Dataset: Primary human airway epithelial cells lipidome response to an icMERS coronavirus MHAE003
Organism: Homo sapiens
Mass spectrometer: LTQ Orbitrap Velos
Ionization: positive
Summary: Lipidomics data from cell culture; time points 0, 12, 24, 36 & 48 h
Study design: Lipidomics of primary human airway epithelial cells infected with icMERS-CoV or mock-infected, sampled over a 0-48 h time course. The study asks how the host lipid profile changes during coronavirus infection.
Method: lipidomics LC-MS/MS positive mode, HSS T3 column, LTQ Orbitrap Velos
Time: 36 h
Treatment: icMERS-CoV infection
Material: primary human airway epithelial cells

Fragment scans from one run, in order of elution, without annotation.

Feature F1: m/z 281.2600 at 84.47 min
>20%:
263.3210,181.2314,264.3317,207.1805
5-20%:
166.2138,205.1956,239.3003,141.1195,151.1461,237.2625
<5%:
163.2105,208.1838,149.0975,150.1481

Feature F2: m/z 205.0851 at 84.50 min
>20%:
163.1758,164.0568
5-20%:
144.8154,177.0612,188.2234,166.9702

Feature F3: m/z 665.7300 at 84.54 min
>20%:
665.7347
5-20%:
352.3926,646.7205
<5%:
647.7241,353.3960,356.3870

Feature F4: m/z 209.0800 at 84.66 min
>20%:
191.1635,149.1512,167.1691,152.1768
5-20%:
151.0803,167.9314
<5%:
125.1647

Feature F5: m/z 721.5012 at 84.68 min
>20%:
703.7261,595.5919,704.6797,702.9012,661.5022,597.7055,637.4134,636.4830,685.7592,677.0596
5-20%:
677.8336,645.8706,678.8811,663.3726

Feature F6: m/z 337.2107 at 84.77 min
>20%:
277.3126,279.3303,238.2445,295.2369,263.3159,225.2542,264.1663
5-20%:
291.2956,195.1143,309.3183,307.3675,219.1826,252.0130,255.1979

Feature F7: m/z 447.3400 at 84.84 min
>20%:
289.1720,141.1190,431.3272,307.2375,429.4076
5-20%:
99.1248,387.3823,389.3330,430.2582,235.2336,149.0652
<5%:
403.3140,289.9094,363.2007

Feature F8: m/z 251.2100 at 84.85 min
>20%:
191.1616,209.1285,195.1653
5-20%:
132.1503,210.1683,140.0759,117.1205,173.1813,107.8899,181.1309,120.8939,235.1741

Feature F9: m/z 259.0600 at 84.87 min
>20%:
162.1896,185.1968,241.2966,242.2938,200.2509
5-20%:
202.2321,230.2076,213.1877,201.2236,125.1156,157.1977
<5%:
170.1734,73.1021

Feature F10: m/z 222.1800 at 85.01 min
>20%:
162.1966,204.2570,164.1486
5-20%:
110.0818,163.0206,166.1078,177.0528,185.0202,126.1644,147.9986,137.1838,188.2287
<5%:
160.8737,207.2068

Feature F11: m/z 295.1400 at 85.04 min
>20%:
238.2909,277.3189
5-20%:
195.2221
<5%:
241.2649,236.2886,239.1339,193.1975

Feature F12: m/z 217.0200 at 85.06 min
>20%:
156.9835,158.0718,173.2169,176.1206
5-20%:
198.2551,171.1990,147.1882,159.2070,161.2094
<5%:
125.1236

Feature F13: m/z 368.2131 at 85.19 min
>20%:
132.1387
5-20%:
350.3836,351.3585,308.3252

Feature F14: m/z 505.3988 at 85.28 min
>20%:
487.5502,447.3722,497.2190,445.4487
5-20%:
463.4867,420.3027,448.4682,496.3535,469.3295,459.3965,461.5656,429.4806,283.2760,421.2240

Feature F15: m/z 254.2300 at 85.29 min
>20%:
196.2418,237.2972,152.1555,194.2018
5-20%:
212.1712,153.1902,141.1606,221.2721
<5%:
169.1888

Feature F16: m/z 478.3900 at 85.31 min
>20%:
419.8515,360.8380,322.9140,263.9008
5-20%:
304.9033,418.8543,281.9112,102.1280
<5%:
167.9937,437.8655,123.1165,359.8329,109.1010

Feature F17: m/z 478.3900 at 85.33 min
>20%:
460.3037,461.3680,420.0888
5-20%:
421.2626,433.4300,393.3737,443.3907,417.7824,462.2332,442.6775,415.4019,357.2465,390.7676,361.2146

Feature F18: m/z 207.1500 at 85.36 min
>20%:
189.2331,164.2154,124.1606,150.1843,138.1532,132.1284,161.1324
5-20%:
151.0227,97.0409,110.0455,123.0685,166.0893,80.9178
<5%:
110.9510

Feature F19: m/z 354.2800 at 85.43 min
>20%:
103.0767,175.1123,337.3263
5-20%:
336.3443

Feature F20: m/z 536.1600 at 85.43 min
>20%:
299.0609,476.8688,281.0502,415.0351,149.0444,417.8555
5-20%:
359.0271,167.0550,344.9749,320.9183,221.0834,223.0629,503.1050,451.8611

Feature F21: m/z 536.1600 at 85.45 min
>20%:
519.3223,503.2436
5-20%:
281.1609,518.6899,517.7610
<5%:
475.9571,477.0243

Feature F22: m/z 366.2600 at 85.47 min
>20%:
308.3831,154.1786,309.3282,330.3477,269.2929,189.2262,263.2461,310.2459,322.3192
5-20%:
226.2586,157.0157,229.2864,307.3200,203.1120

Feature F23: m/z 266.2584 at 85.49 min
>20%:
209.2671,248.3100
5-20%:
249.2689,153.1381
<5%:
155.1987,138.1717,207.2594

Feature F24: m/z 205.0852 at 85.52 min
>20%:
163.0122,188.1430,120.9657,148.1119,162.1270,187.1220,163.1115,135.1161,149.1315,121.1009

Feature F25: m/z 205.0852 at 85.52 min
>20%:
149.0924,187.2211
5-20%:
148.0693,135.1510,164.0904,161.1744,93.0589,99.0607,190.9101
<5%:
188.1963,167.0108,112.9732,104.1086,57.0220

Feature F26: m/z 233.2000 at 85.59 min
>20%:
173.1472,176.1680,218.1619,177.2051
5-20%:
149.1340,190.1940,134.0760,111.1431,191.1768,164.2013,123.1216,75.0016,230.1186,175.2271

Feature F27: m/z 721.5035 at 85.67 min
>20%:
703.7936,661.5850,704.7627,702.8702,636.2981,184.1251,597.7682,595.6631,677.3732,663.6537,685.8529
5-20%:
605.3390,662.6332,483.6759

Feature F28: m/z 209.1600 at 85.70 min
>20%:
191.2012,149.1676,167.1462,152.1986
<5%:
167.9971,109.9358

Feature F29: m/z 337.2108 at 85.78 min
>20%:
265.3214,277.3081,279.2230,253.1830,280.2929,278.3382,249.2857,309.1432,208.2273,251.9292,178.9953,95.1048,139.0766,327.2706

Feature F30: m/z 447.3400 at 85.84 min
>20%:
289.3050,141.1367,307.3383,431.2897,288.6904
5-20%:
362.2916,389.4108,430.4525,149.0551,303.2989,343.2381
<5%:
438.7807,330.3802

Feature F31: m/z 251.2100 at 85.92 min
>20%:
154.1754,234.2935
5-20%:
191.1689,124.1648,154.8208,195.1490,192.1939
<5%:
175.2182

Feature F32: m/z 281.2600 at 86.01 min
>20%:
264.3126,207.2192,182.1160
5-20%:
222.2650,123.0431,165.1704,183.1579,151.1577,141.0817,195.1597,264.9401,139.1803,138.0837,246.3032

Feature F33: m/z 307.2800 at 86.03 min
>20%:
138.1474,289.3340
5-20%:
98.0884,251.2357,205.1194,185.1068,149.9934,136.1277,248.1111,168.0739
<5%:
223.1373,170.2017,225.1649,236.2721

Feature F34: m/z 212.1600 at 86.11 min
>20%:
140.1869,194.2452
5-20%:
178.2251,170.2220,141.1261,138.1444,156.0949,125.1690
<5%:
137.0681,141.9977,150.9647

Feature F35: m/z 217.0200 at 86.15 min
>20%:
157.1974,158.1263,175.1825,176.1073,155.1180
5-20%:
143.1775,115.1172,201.2397,114.0672
<5%:
210.8321,129.1568

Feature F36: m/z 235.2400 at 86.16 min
>20%:
138.1776,193.1530,132.1491,175.2044
5-20%:
139.0204,119.1023,163.2041,176.1972,194.0449
<5%:
95.0769,199.2550,152.1953,216.0767

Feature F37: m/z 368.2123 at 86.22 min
>20%:
132.1756
5-20%:
308.3524

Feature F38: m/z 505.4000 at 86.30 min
>20%:
447.5063,496.9390,469.7864,488.7051,463.1391,420.2884,416.8762,371.2808,342.1915,444.9805,477.5198,343.3024,421.2489,428.4986

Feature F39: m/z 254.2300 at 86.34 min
>20%:
138.1273,139.0637,140.1284,211.2622,180.1739
5-20%:
212.2379,156.1834,157.2023,238.2227
<5%:
167.2023

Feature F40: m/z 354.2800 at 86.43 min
>20%:
103.1388,175.2198,337.3991

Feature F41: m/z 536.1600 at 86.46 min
>20%:
299.0610,476.8690,281.0504,415.0353,149.0444,417.8559
5-20%:
167.0550,359.0276,344.9753,320.9184,221.0835,223.0629,451.8614,503.1053

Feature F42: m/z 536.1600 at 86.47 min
>20%:
519.2379,503.2509,281.1337
<5%:
477.1292,517.6821,475.9963,519.8589

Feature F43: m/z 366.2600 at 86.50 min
>20%:
348.4094,349.2965,154.1087,306.3281,309.2298
5-20%:
307.1523,222.7513,338.7359,239.0187,312.3625,250.2802,193.9906,219.2558,179.2263

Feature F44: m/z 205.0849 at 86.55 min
>20%:
163.0027,163.9730,161.0740
5-20%:
188.0970,98.8624,151.8351,57.0368,83.9834,51.9460,97.9839,173.9984,123.0074,81.0534,159.1140

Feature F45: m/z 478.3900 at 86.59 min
>20%:
419.8512,360.8376,322.9137
5-20%:
304.9019,418.8530,102.1277
<5%:
263.8996,437.8624

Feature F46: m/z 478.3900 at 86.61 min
>20%:
460.5434,461.5093,418.3558,420.2190,419.3166,393.1700,459.6758,443.5223,394.2164
5-20%:
415.4237,469.7339,397.3366,361.0750,358.6870

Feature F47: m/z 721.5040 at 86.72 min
>20%:
703.9064,595.6033,702.9708,636.4302,184.0946,661.6710,663.7343,597.7832,677.7292,662.8240,637.3523,704.8629,606.8849,185.0863

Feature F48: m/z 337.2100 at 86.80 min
>20%:
319.3810
5-20%:
260.2942,167.1634
<5%:
253.2872,302.2890,309.3708,179.1519,163.2101,254.1357,252.1704,112.1006,322.2511,151.0459,292.7016

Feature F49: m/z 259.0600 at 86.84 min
>20%:
185.1340,241.2659,217.2263,200.2243,202.1752,242.2774
5-20%:
201.1062,163.0418,177.2198,212.2139,203.2070,157.1466,218.2165,203.8161

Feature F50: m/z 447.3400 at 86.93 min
>20%:
289.1279,141.1031,431.2274,307.2563,429.4070
5-20%:
85.1083,430.4029,235.2661,387.3175,389.3322,362.2751,363.1262
<5%:
439.1409,391.4353

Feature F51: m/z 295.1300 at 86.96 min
>20%:
181.1982,140.1260,138.1734
5-20%:
139.1843,197.2096,179.1103,263.7214,141.1279,279.8689,127.1445,100.1357,123.1092,169.2194,279.0161

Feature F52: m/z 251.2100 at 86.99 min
>20%:
154.2029,233.2481,194.2209
5-20%:
179.2301,234.2578,193.1870,180.2104
<5%:
138.1580

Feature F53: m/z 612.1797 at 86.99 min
>20%:
357.0664,355.0688,356.0697,285.0088,221.0836,299.0610,149.0443
5-20%:
287.0060,239.0941,301.0579,417.0343,286.0085,223.0798,281.0499

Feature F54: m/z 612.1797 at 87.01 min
>20%:
357.2646,355.2251,356.2799
5-20%:
594.7139,593.7792,595.6042,579.4271,527.2593,283.2919,373.2577
<5%:
371.2968,554.6083,553.7225,223.2670

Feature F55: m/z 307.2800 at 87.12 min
>20%:
235.2922,289.3455,290.3458
5-20%:
247.2963,236.2440,137.1772,265.2256
<5%:
121.1229,171.1223,109.1305

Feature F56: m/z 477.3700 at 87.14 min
>20%:
459.4546,460.4773,417.2682,419.5119
5-20%:
433.4982,420.4503,418.3810,392.3495,441.4435,421.4534,431.9083,393.4167,435.3241,450.7516

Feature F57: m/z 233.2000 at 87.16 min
>20%:
173.1105,176.2105,215.2036,216.2189,175.2105,218.0617
5-20%:
174.1529,189.9401,217.1693,189.1099,191.2044,161.0160,203.2497,130.0739

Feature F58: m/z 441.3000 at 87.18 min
>20%:
423.4734,424.4700,357.3528,356.1501
5-20%:
171.1320,315.3618,384.1623,363.7224,385.4740,111.1231,342.4047,405.2758,213.2568,311.3726

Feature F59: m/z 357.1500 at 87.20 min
>20%:
339.3739,297.2945,340.3867,272.1554
5-20%:
298.2676,115.1233,299.3407,321.3676,329.2616,314.3034,217.1174,227.2777,225.1473,103.1394

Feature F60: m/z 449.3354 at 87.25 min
>20%:
179.0269,123.1169,259.8032,319.6578,131.0744,210.8445,409.3421,175.2166,116.0027

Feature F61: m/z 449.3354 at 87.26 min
>20%:
432.4953,389.4441,391.4120,433.3879,364.2043,301.1969,414.4265,386.3218,290.3070
5-20%:
365.3275,407.7768,407.0497,375.3898,291.1883

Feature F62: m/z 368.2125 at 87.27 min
>20%:
350.3652,351.3904,308.3741,326.3894,309.6655
5-20%:
283.3170,210.2622,324.3083,307.7339,287.1141,247.9991,197.2411,221.0552,280.1730

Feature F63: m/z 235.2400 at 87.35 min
>20%:
178.2249,138.1697,193.1151,217.2213,175.2137,153.1530
5-20%:
136.1600,207.2646,177.1825,179.1499,194.0681
<5%:
112.1522,139.0841,133.0731

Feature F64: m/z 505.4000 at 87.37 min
>20%:
487.4829,496.9873,488.7130,445.3003,447.4990
5-20%:
417.3208,469.5671,439.7973,420.3266,393.3473,401.9563,443.4674,343.2754,421.4714

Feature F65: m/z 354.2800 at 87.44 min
>20%:
175.1601,337.3791

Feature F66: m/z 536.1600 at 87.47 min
>20%:
299.0610,476.8689,281.0504,415.0353,149.0444,417.8559
5-20%:
359.0273,344.9754,167.0550,320.9184,451.8614,223.0629,221.0837,358.8433

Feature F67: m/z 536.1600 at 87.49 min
>20%:
519.3055,503.3085
5-20%:
281.2302,517.7354
<5%:
477.0564,476.1367

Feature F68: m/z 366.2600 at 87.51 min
>20%:
348.3527,154.1724,308.2480,309.3214,281.1300
5-20%:
307.2668,321.3804,310.3670,322.9192,324.2166,338.4073,235.2385,279.2003,250.9712

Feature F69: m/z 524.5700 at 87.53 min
>20%:
506.7229,507.6969
5-20%:
516.1877,439.3066,464.4578,465.3186,407.4276,440.3217

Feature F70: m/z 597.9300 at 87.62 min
>20%:
580.7042,538.2101,579.7052,581.6747,513.4626,512.7416,539.4374,537.4572,553.4425
5-20%:
540.4346,524.7814,554.3745,452.4920,510.7466

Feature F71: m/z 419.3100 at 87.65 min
>20%:
360.8376,149.0227
<5%:
378.8469,359.8311

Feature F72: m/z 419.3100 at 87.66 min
>20%:
275.2405,127.1046,293.2561,401.3409
5-20%:
149.0204,359.2398,361.1923,402.4586
<5%:
362.2959,383.4647,221.1783,334.1638,276.0811,265.2855

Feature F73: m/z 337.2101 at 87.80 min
>20%:
319.3980
5-20%:
279.2895,277.2579,280.3512,295.1632,253.2506,179.1384
<5%:
165.1415,266.3028,309.3663,275.3429

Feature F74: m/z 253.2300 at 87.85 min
>20%:
211.2129,139.1796,181.9547,155.0753
5-20%:
151.1763,193.1655,179.0997,184.0938,98.9816,217.1454,225.2294,198.1975
<5%:
227.2060,152.0297

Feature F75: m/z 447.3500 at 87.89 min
>20%:
289.1682,141.1649,431.2173,307.2735,429.4051
5-20%:
389.3752,430.3882,387.4220,149.0378,362.2166
<5%:
363.1362,438.9935

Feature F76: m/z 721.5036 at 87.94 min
>20%:
703.9279,595.5511,702.9829,636.4004,660.9897,663.8042,661.7941,704.7488,184.1359,597.7087
5-20%:
686.0333,677.8521,663.0695,593.3715

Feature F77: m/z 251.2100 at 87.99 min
>20%:
154.1620,233.2758
5-20%:
234.2870,191.2112,124.0933,180.2175,193.2345
<5%:
154.8994,169.2024,205.1968,215.2489

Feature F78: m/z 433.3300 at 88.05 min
>20%:
98.9840,210.9494,208.9525
5-20%:
149.0233,320.9173
<5%:
392.8473,212.9467,399.3386,238.9970,322.9150

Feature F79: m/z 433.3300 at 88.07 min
>20%:
321.0781,323.0955,416.4633,375.3667,373.2934,289.2101,275.2071,269.3246,389.4403
5-20%:
319.1241,348.2162,349.1272,211.0460,279.3461

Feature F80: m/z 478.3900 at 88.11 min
>20%:
419.8513,322.9141,360.8373
5-20%:
304.9030,418.8544
<5%:
102.1274

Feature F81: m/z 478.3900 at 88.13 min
>20%:
460.4788,461.4180,420.3254,393.3135,419.1248,394.2765
5-20%:
421.1417,418.2455,435.5312,469.7673,443.4119,357.3562,360.9923,434.4729

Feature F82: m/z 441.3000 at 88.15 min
>20%:
423.4488,381.2403,424.4897,383.3214,315.3328
5-20%:
185.1506,357.2549,283.2660,356.1118,399.4710,269.2827,309.3554,396.4338,385.4647

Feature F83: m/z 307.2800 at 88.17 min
>20%:
138.1224,251.2166
5-20%:
248.2482,170.1482,156.1674,233.2728,222.2108,197.2387,166.1047,203.2343,245.2856,236.2434,211.0340,265.3075

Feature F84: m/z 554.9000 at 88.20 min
>20%:
537.8109,536.6826
5-20%:
538.6341,494.7761,470.2900,469.2433,496.4541,495.4845,497.3275,314.3121,301.3502,481.2979,468.3753
<5%:
467.5471

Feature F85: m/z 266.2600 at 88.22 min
>20%:
248.2671,169.2148,210.0922,195.1289
5-20%:
113.1289,168.1706,155.1650,169.9898,222.2802,195.8544
<5%:
125.1077,239.2748,138.1041,165.1392

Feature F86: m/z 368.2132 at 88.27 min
>20%:
308.3665,310.3092,309.3412,324.3312,283.2779,279.3178,213.2049
5-20%:
323.3461,90.0697,332.7123,233.2684,294.3650,353.0827,179.1737

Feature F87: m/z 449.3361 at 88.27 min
>20%:
391.2249,179.0283,97.0401,211.8295,108.0104,172.8234,203.8144,434.2274,384.3860,131.1259

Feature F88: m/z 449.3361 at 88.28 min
>20%:
391.3399,432.4510,430.9703,364.3725,390.3894,406.8205,405.4315,291.3218,386.7836,433.2896,388.7947,362.4103
5-20%:
349.4130,440.8580

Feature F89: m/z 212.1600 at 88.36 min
>20%:
154.1834,155.1394,126.1295,153.1986
5-20%:
170.1287,137.1504,155.9984,112.1419,140.9399,166.8556,169.1872
<5%:
72.1016,168.2130,170.8260

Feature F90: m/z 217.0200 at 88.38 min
>20%:
199.2327,158.1801,176.2164,173.1847
5-20%:
189.2209,181.1183,114.1492,115.1527,172.1975
<5%:
116.1584,160.1070

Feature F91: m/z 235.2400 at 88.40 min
>20%:
193.1732,138.1607,217.2626,136.1372
5-20%:
179.2213,192.1816,180.2047,177.1798,112.1445
<5%:
194.1940,157.1545,207.2585,113.0151,191.0887
